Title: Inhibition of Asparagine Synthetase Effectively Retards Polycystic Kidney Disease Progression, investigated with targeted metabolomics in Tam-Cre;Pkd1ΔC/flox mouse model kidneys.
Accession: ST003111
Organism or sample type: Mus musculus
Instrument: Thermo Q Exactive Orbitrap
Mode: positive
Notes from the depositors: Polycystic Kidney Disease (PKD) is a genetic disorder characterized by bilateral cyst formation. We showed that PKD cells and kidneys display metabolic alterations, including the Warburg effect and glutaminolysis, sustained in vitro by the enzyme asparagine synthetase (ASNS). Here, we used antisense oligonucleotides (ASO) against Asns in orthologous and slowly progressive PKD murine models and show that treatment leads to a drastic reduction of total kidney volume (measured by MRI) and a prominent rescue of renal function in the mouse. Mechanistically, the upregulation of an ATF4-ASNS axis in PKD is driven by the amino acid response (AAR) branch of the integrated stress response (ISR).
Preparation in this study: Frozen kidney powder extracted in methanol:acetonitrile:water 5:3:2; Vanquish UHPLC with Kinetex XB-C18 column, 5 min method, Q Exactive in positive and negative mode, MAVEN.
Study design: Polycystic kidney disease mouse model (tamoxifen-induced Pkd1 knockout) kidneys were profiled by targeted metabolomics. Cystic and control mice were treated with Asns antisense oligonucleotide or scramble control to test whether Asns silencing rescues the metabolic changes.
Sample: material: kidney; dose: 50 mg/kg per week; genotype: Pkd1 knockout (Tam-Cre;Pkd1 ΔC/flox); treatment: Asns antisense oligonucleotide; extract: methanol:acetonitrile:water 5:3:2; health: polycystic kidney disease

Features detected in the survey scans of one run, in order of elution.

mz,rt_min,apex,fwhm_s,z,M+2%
258.279,2.05,3.5e5,1,-,-
188.071,2.05,2.2e5,2,-,-
464.337,2.05,1.8e5,1,-,-
347.222,2.05,1.5e5,1,-,-
90.008,2.05,1.4e5,2,-,-
289.649,2.05,1.1e5,1,-,-
330.675,2.06,2.9e5,3,-,-
155.107,2.06,1.8e5,2,-,-
199.169,2.06,1.3e5,2,-,-
268.264,2.06,9.2e4,3,-,-
309.164,2.06,8.3e4,2,-,-
155.993,2.06,7.1e4,3,-,-
546.353,2.06,1.3e6,3,1,8
310.162,2.06,9.1e5,3,2,-
306.152,2.06,2.7e5,2,-,-
835.605,2.06,1.7e5,14,-,-
131.094,2.06,1.4e5,2,-,-
732.610,2.06,1.3e5,8,-,-
538.818,2.06,1.2e5,2,-,-
551.331,2.06,1.1e5,2,-,-
320.167,2.06,9.2e4,2,-,-
225.196,2.06,9.2e4,1,-,-
342.373,2.06,8.6e4,4,-,-
157.122,2.06,7.4e4,2,-,-
283.263,2.06,7.0e4,4,-,-
316.660,2.07,7.9e5,2,2,-
214.253,2.07,7.6e5,2,1,-
523.300,2.07,7.4e5,2,2,-
124.086,2.07,5.3e5,2,-,-
537.315,2.07,4.5e5,2,2,-
317.660,2.07,3.2e5,1,2,-
497.362,2.07,3.1e5,1,-,-
716.523,2.07,2.5e5,15,-,-
213.142,2.07,2.5e5,8,-,-
295.149,2.07,2.3e5,2,2,-
815.701,2.07,2.0e5,11,-,-
813.620,2.07,2.0e5,15,-,-
534.296,2.07,2.0e5,2,-,-
770.967,2.07,1.9e5,1,2,-
813.685,2.07,1.6e5,13,-,-
290.284,2.07,1.6e5,1,-,-
124.336,2.07,1.6e5,1,-,-
149.023,2.07,1.5e5,1,-,-
331.676,2.07,1.2e5,2,-,-
361.201,2.07,1.1e5,1,-,-
596.264,2.07,1.1e5,2,-,-
223.097,2.07,1.0e5,1,-,-
341.262,2.07,7.2e4,4,-,-
811.669,2.07,4.2e5,14,-,-
211.133,2.07,3.0e5,2,-,-
446.327,2.07,3.0e5,1,-,-
725.532,2.07,2.5e5,13,1,-
795.610,2.07,2.5e5,13,-,-
744.556,2.07,2.1e5,17,-,-
275.633,2.07,2.0e5,1,-,-
318.658,2.07,1.9e5,1,-,-
136.022,2.07,1.9e5,2,-,-
784.981,2.07,1.6e5,1,1,-
313.321,2.07,1.5e5,2,-,-
837.620,2.07,1.4e5,13,1,-
90.055,2.07,9.0e4,8,-,-
114.092,2.07,8.4e4,2,-,-
353.294,2.07,8.1e4,4,-,-
406.338,2.07,7.6e4,2,-,-
774.601,2.07,7.0e4,7,-,-
282.279,2.07,1.2e6,1,1,-
416.337,2.07,8.2e5,1,-,-
736.576,2.07,5.0e5,15,-,-
270.316,2.07,3.8e5,1,-,-
789.621,2.07,3.1e5,15,-,-
478.329,2.07,2.7e5,3,1,-
676.419,2.07,2.6e5,2,1,-
731.607,2.07,2.4e5,12,-,-
99.014,2.07,2.0e5,1,-,-
856.584,2.07,1.3e5,8,-,-
397.324,2.07,1.3e5,5,-,-
92.286,2.07,8.1e4,11,-,-
187.126,2.07,7.0e4,6,-,-
69.070,2.08,1.4e6,2,-,-
422.327,2.08,5.3e5,2,1,-
790.574,2.08,4.9e5,14,-,-
143.143,2.08,4.0e5,2,-,-
820.622,2.08,2.7e5,13,-,-
348.326,2.08,2.3e5,1,-,-
540.366,2.08,2.3e5,2,1,-
272.222,2.08,2.0e5,1,-,-
269.211,2.08,1.7e5,2,-,-
87.081,2.08,1.4e5,1,-,-
331.177,2.08,1.2e5,4,-,-
572.371,2.08,1.1e5,1,-,-
67.042,2.08,8.2e4,3,-,-
642.415,2.08,7.0e4,2,-,-
344.289,2.08,1.8e5,9,-,-
211.169,2.08,1.7e5,2,-,-
84.510,2.08,1.7e5,2,-,-
161.154,2.08,1.6e5,1,-,-
816.704,2.08,1.2e5,11,-,-
718.538,2.08,9.9e4,15,-,-
666.414,2.08,9.4e4,3,-,-
254.211,2.08,8.5e4,1,-,-
397.333,2.08,7.0e4,3,-,-
86.953,2.09,5.7e5,9,-,-
744.591,2.09,3.8e5,15,-,-
250.178,2.09,3.7e5,2,-,-
836.617,2.09,2.3e5,14,-,-
175.148,2.09,1.5e5,1,-,-
730.539,2.09,1.4e5,5,-,-
500.379,2.09,1.1e5,1,-,-
814.688,2.09,9.2e4,13,-,-
748.612,2.09,8.1e4,2,-,-
735.573,2.09,1.6e6,16,-,-
831.573,2.09,1.1e6,14,-,-
720.591,2.09,2.7e5,12,1,-
855.573,2.09,1.9e5,8,-,-
193.159,2.09,1.5e5,2,-,-
779.578,2.09,1.2e5,14,-,-
90.067,2.09,1.1e5,10,-,-
796.586,2.09,1.0e5,10,-,-
284.295,2.09,9.5e4,1,-,-
81.731,2.09,8.3e4,13,-,-
89.955,2.09,8.1e4,13,-,-
442.748,2.09,7.4e4,7,-,-
676.455,2.09,7.4e4,2,-,-
213.146,2.10,1.4e6,2,1,-
272.258,2.10,9.6e5,1,1,-
240.269,2.10,7.1e5,2,1,-
812.612,2.10,5.1e5,14,-,-
191.164,2.10,4.3e5,1,-,-
833.589,2.10,4.2e5,13,-,-
767.577,2.10,3.9e5,17,-,-
255.159,2.10,3.0e5,1,-,-
791.577,2.10,2.3e5,14,-,-
81.619,2.10,1.8e5,10,-,-
84.510,2.10,1.6e5,1,-,-
90.008,2.10,1.6e5,2,-,-
415.261,2.10,1.6e5,2,-,-
338.261,2.10,1.3e5,3,-,-
115.112,2.10,1.2e5,1,-,-
173.154,2.10,9.4e4,2,-,-
355.278,2.10,6.9e4,2,-,-
787.604,2.10,1.4e6,15,-,-
223.064,2.10,9.4e5,1,-,-
442.353,2.10,9.2e5,1,1,-
404.207,2.10,8.8e5,1,1,-
791.542,2.10,7.2e5,16,-,-
580.361,2.10,5.7e5,4,1,-
794.606,2.10,4.8e5,14,-,-
409.162,2.10,4.6e5,1,-,-
769.558,2.10,4.5e5,20,1,-
582.377,2.10,3.8e5,2,1,-
622.408,2.10,3.0e5,4,1,-
768.590,2.10,3.0e5,14,-,-
817.594,2.10,2.9e5,14,-,-
87.064,2.10,2.7e5,15,-,-
751.547,2.10,2.4e5,15,-,-
506.360,2.10,2.1e5,2,1,-
302.284,2.10,1.9e5,2,-,-
743.543,2.10,1.8e5,13,-,-
466.223,2.10,1.7e5,1,-,-
694.465,2.10,1.7e5,3,-,-
430.222,2.10,1.5e5,1,-,-
432.238,2.10,1.4e5,1,-,-
702.471,2.10,1.4e5,2,-,-
135.080,2.10,1.4e5,1,-,-
754.538,2.10,1.3e5,13,-,-
112.528,2.10,1.3e5,5,-,-
796.620,2.10,1.3e5,9,-,-
330.163,2.10,1.0e5,31,-,-
162.076,2.10,7.9e4,7,-,-
763.510,2.10,7.4e4,6,-,-
303.174,2.10,6.9e4,2,-,-
202.078,2.11,1.0e6,69,-,-
302.306,2.11,8.8e5,1,1,-
328.137,2.11,5.7e5,2,1,-
115.050,2.11,4.0e5,7,-,-
757.557,2.11,2.6e5,14,-,-
212.237,2.11,2.5e5,1,-,-
84.081,2.11,2.0e5,23,-,-
199.181,2.11,1.6e5,1,-,-
76.075,2.11,1.0e5,1,-,-
90.008,2.11,9.2e4,1,-,-
139.112,2.11,7.3e4,2,-,-
433.265,2.11,7.2e4,4,-,-
702.544,2.11,6.7e4,2,-,-
91.054,2.11,5.8e5,1,-,-
472.342,2.11,4.7e5,1,1,-
76.075,2.11,4.4e5,1,-,-
76.039,2.11,3.7e5,4,-,-
279.093,2.11,3.1e5,1,-,-
151.112,2.11,2.9e5,2,-,-
91.055,2.11,2.2e5,1,-,-
180.138,2.11,2.2e5,4,-,-
821.625,2.11,1.8e5,13,-,-
153.127,2.11,1.7e5,4,-,-
195.174,2.11,1.5e5,1,-,-
155.129,2.11,1.4e5,2,-,-
109.065,2.11,1.1e5,2,-,-
115.087,2.11,1.1e5,3,-,-
406.338,2.11,7.3e4,6,-,-
852.552,2.11,6.9e4,5,-,-
353.230,2.11,9.0e5,1,1,-
766.574,2.11,8.5e5,15,-,-
832.585,2.11,8.1e5,15,-,-
295.227,2.11,7.2e5,2,-,-
788.616,2.11,6.8e5,15,-,-
746.607,2.11,5.8e5,11,1,-
792.591,2.11,5.7e5,14,1,-
816.591,2.11,5.3e5,15,-,-
313.237,2.11,4.0e5,2,-,-
151.075,2.11,3.6e5,2,-,-
103.087,2.11,2.5e5,4,-,-
616.177,2.11,1.9e5,4,-,-
818.601,2.11,1.4e5,5,-,-
177.164,2.11,1.3e5,1,-,-
175.112,2.11,1.2e5,1,-,-
367.336,2.11,8.2e4,6,-,-
790.539,2.12,1.4e6,15,-,-
86.953,2.12,6.1e5,6,-,-
206.067,2.12,3.6e5,1,-,-
185.154,2.12,2.9e5,1,-,-
778.539,2.12,1.8e5,9,1,-
242.284,2.12,1.6e5,2,-,-
165.091,2.12,1.6e5,1,-,-
557.348,2.12,1.3e5,1,-,-
193.122,2.12,1.3e5,1,-,-
535.837,2.12,1.3e5,2,-,-
344.316,2.12,1.2e5,2,-,-
814.630,2.12,8.2e4,8,-,-
84.621,2.12,7.8e4,14,-,-
772.586,2.12,7.7e4,5,-,-
775.546,2.12,7.6e4,3,-,-
579.362,2.12,7.5e4,2,-,-
87.838,2.12,6.7e4,12,-,-
811.605,2.12,1.3e6,15,-,-
768.554,2.12,8.5e5,21,-,-
804.553,2.12,7.1e5,20,1,-
89.619,2.12,4.3e5,7,-,-
854.570,2.12,3.5e5,9,-,-
776.559,2.12,2.8e5,15,-,-
573.032,2.12,1.9e5,1,-,-
81.619,2.12,1.8e5,5,-,-
89.843,2.12,1.8e5,11,-,-
192.138,2.12,1.5e5,1,-,-
770.606,2.12,1.4e5,11,1,-
87.401,2.12,1.2e5,9,-,-
535.335,2.12,1.1e5,2,-,-
82.281,2.12,1.1e5,13,-,-
405.238,2.12,6.8e4,11,-,-
84.286,2.13,3.4e5,15,-,-
778.575,2.13,2.9e5,14,-,-
745.594,2.13,1.9e5,15,-,-
84.510,2.13,1.8e5,6,-,-
769.593,2.13,1.8e5,11,-,-
548.371,2.13,1.7e5,2,-,-
550.278,2.13,1.5e5,5,-,-
718.575,2.13,1.4e5,14,-,-
84.398,2.13,1.4e5,13,-,-
468.368,2.13,1.3e5,1,-,-
330.300,2.13,1.2e5,1,-,-
617.180,2.13,1.0e5,2,-,-
90.008,2.13,9.2e4,2,-,-
422.732,2.13,9.0e4,6,-,-
68.994,2.13,7.5e4,11,-,-
820.585,2.13,6.9e4,11,-,-
834.602,2.13,3.5e5,14,-,-
288.641,2.13,3.4e5,3,2,-
87.055,2.13,1.8e5,6,-,-
513.322,2.13,1.4e5,2,-,-
763.598,2.13,1.0e5,5,-,-
225.149,2.13,9.0e4,2,-,-
283.263,2.13,7.5e4,6,-,-
344.262,2.13,6.7e4,4,-,-
491.309,2.14,1.9e5,2,2,-
814.575,2.14,8.3e4,19,-,-
527.296,2.14,7.3e4,1,-,-
260.168,2.14,9.2e5,2,1,-
311.185,2.14,4.7e5,1,-,-
544.338,2.14,4.6e5,3,1,-
329.005,2.14,4.0e5,1,-,-
327.008,2.14,3.8e5,1,-,-
178.123,2.14,3.4e5,1,-,-
171.138,2.14,2.9e5,3,-,-
277.201,2.14,2.6e5,1,-,-
469.296,2.14,2.3e5,1,-,-
550.387,2.14,2.2e5,3,1,-
348.326,2.14,1.5e5,1,-,-
225.196,2.14,1.4e5,1,-,-
331.002,2.14,1.1e5,1,-,-
451.320,2.14,1.1e5,1,-,-
558.421,2.14,9.9e4,1,-,-
595.380,2.14,8.6e4,4,-,-
447.282,2.14,7.7e4,1,-,-
468.345,2.14,6.6e4,3,-,-
198.185,2.15,8.2e5,1,1,-
785.589,2.15,6.7e5,12,-,-
299.183,2.15,4.6e5,1,-,-
792.555,2.15,3.7e5,19,-,-
386.327,2.15,3.2e5,1,1,-
266.284,2.15,3.1e5,3,1,-
294.227,2.15,2.0e5,2,-,-
474.358,2.15,1.7e5,1,-,-
253.180,2.15,7.7e4,2,-,-
127.112,2.15,7.4e4,2,-,-
322.259,2.15,7.0e4,2,-,-
387.193,2.15,7.4e5,1,1,-
194.154,2.15,6.6e5,2,1,-
384.323,2.15,1.3e5,2,-,-
788.480,2.15,1.2e5,2,-,-
832.506,2.15,9.5e4,2,-,-
404.220,2.15,9.0e4,1,-,-
442.338,2.15,6.7e4,1,-,-
393.286,2.16,8.4e5,1,1,-
376.259,2.16,4.8e5,1,-,-
398.241,2.16,2.7e5,2,-,-
113.107,2.16,7.5e4,1,-,-
594.377,2.16,2.5e5,3,-,-
151.112,2.16,1.8e5,1,-,-
254.284,2.16,1.5e5,2,-,-
744.453,2.16,1.4e5,2,-,-
484.384,2.16,9.5e4,4,-,-
415.763,2.16,7.3e4,4,-,-
767.542,2.16,1.1e6,14,-,-
432.238,2.16,9.5e5,1,1,-
756.554,2.16,4.6e5,20,-,-
437.193,2.16,3.8e5,1,1,-
256.300,2.16,3.5e5,3,1,-
126.103,2.16,3.5e5,2,-,-
494.254,2.16,3.2e5,1,-,-
128.118,2.16,2.7e5,2,-,-
460.269,2.16,2.7e5,1,-,-
458.254,2.16,2.4e5,1,-,-
149.023,2.16,2.0e5,1,-,-
235.133,2.16,1.8e5,2,-,-
177.127,2.16,1.7e5,1,-,-
77.952,2.16,1.4e5,11,-,-
700.427,2.16,1.3e5,1,-,-
169.122,2.16,8.9e4,4,-,-
135.081,2.16,8.5e4,1,-,-
211.169,2.16,8.4e4,1,-,-
378.744,2.16,8.1e4,12,-,-
281.138,2.16,8.0e4,1,-,-
249.206,2.17,2.4e5,1,-,-
177.055,2.17,2.4e5,1,-,-
793.559,2.17,1.9e5,18,-,-
271.188,2.17,1.8e5,2,-,-
656.401,2.17,1.6e5,1,1,-
223.097,2.17,1.5e5,1,-,-
255.196,2.17,1.1e5,2,-,-
860.611,2.17,8.4e4,5,1,-
606.377,2.17,7.2e4,4,-,-
343.266,2.17,6.9e4,6,-,-
330.337,2.17,2.0e5,2,-,-
295.190,2.17,1.6e5,1,-,-
612.374,2.17,1.1e5,2,-,-
90.008,2.17,9.4e4,3,-,-
351.283,2.18,3.1e5,12,-,-
772.528,2.18,1.4e5,14,1,-
297.242,2.18,9.6e4,6,-,-
227.201,2.18,8.8e4,1,-,-
161.987,2.18,7.2e4,1,-,-
298.347,2.18,5.8e5,2,1,-
172.170,2.18,2.5e5,2,-,-
412.342,2.18,1.1e5,2,-,-
423.199,2.18,9.0e4,1,-,-
524.322,2.18,7.7e4,1,-,-
455.385,2.19,2.0e5,1,-,-
616.463,2.19,9.3e4,2,-,-
90.008,2.19,8.4e4,3,-,-
450.358,2.19,4.5e5,2,1,-
318.316,2.19,8.4e4,3,-,-
351.785,2.20,1.8e5,11,-,-
201.185,2.20,1.1e5,2,-,-
319.058,2.20,9.2e4,1,-,-
542.426,2.20,7.6e4,4,-,-
183.174,2.20,6.8e4,6,-,-
342.278,2.20,7.2e5,14,2,-
297.076,2.20,1.3e5,1,-,-
498.400,2.20,9.6e4,2,-,-
110.071,2.20,1.1e6,4,1,-
286.310,2.20,3.5e5,2,1,-
666.434,2.20,1.2e5,3,-,-
454.374,2.20,1.1e5,3,-,-
410.348,2.20,1.0e5,3,-,-
153.127,2.20,8.1e4,5,-,-
459.329,2.20,7.6e4,4,-,-
371.327,2.21,1.3e6,2,1,-
256.227,2.21,1.8e5,1,-,-
212.201,2.22,2.8e5,1,-,-
281.295,2.22,2.0e5,3,-,-
588.432,2.22,6.6e4,1,-,-
191.143,2.22,3.5e5,1,-,-
444.368,2.22,2.5e5,2,1,-
89.843,2.22,7.9e4,1,-,-
544.406,2.22,7.5e4,2,-,-
496.384,2.23,6.8e4,4,-,-
456.353,2.23,1.1e5,2,-,-
183.080,2.23,1.0e5,1,-,-
500.380,2.23,7.9e4,2,-,-
170.096,2.24,1.2e6,1,1,-
212.616,2.24,2.3e5,1,-,-
